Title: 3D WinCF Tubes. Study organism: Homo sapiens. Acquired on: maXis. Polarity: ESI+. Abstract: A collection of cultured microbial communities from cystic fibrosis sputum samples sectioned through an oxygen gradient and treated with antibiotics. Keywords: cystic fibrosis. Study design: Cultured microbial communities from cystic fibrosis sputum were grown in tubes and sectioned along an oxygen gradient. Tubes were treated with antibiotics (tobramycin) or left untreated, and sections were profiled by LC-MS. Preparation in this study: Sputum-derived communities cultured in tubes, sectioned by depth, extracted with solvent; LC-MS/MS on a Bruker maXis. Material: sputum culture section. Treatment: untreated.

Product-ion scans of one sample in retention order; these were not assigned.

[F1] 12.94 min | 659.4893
90.975 | 8; 115.073 | 12; 117.094 | 10; 158.968 | 9; 216.918 | 8; 331.243 | 8; 366.799 | 8; 377.262 | 8; 383.147 | 9; 383.282 | 8; 439.208 | 23; 441.289 | 9; 458.951 | 9; 475.284 | 8; 495.268 | 100; 495.549 | 9; 551.330 | 73; 552.339 | 10; 570.552 | 9; 591.494 | 61; 592.508 | 13; 607.395 | 36

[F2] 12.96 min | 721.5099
107.090 | 6; 134.977 | 6; 146.979 | 6; 176.061 | 5; 185.117 | 7; 317.205 | 6; 534.671 | 5; 542.498 | 6; 551.323 | 8; 551.353 | 10; 552.334 | 8; 575.505 | 7; 576.516 | 11; 577.517 | 13; 591.500 | 9; 592.500 | 9; 593.507 | 5; 607.403 | 9; 663.451 | 10; 666.489 | 15; 685.436 | 100; 717.682 | 5

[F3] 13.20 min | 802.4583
77.037 | 11; 142.097 | 16; 143.118 | 11; 154.136 | 11; 184.072 | 70; 185.078 | 16; 186.126 | 11; 206.088 | 11; 211.095 | 12; 226.947 | 11; 264.277 | 11; 265.266 | 12; 283.024 | 19; 352.889 | 13; 445.732 | 13; 587.552 | 13; 616.498 | 11; 661.608 | 35; 734.468 | 100; 735.473 | 61; 736.485 | 12; 769.492 | 12

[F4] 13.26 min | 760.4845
99.077 | 10; 100.110 | 10; 128.955 | 9; 136.013 | 9; 140.064 | 13; 151.008 | 11; 184.073 | 82; 185.079 | 18; 207.082 | 9; 226.954 | 13; 242.294 | 9; 296.228 | 11; 306.276 | 10; 337.274 | 9; 413.206 | 11; 439.234 | 10; 441.240 | 14; 506.264 | 14; 601.525 | 20; 603.533 | 10; 758.576 | 10; 760.484 | 100
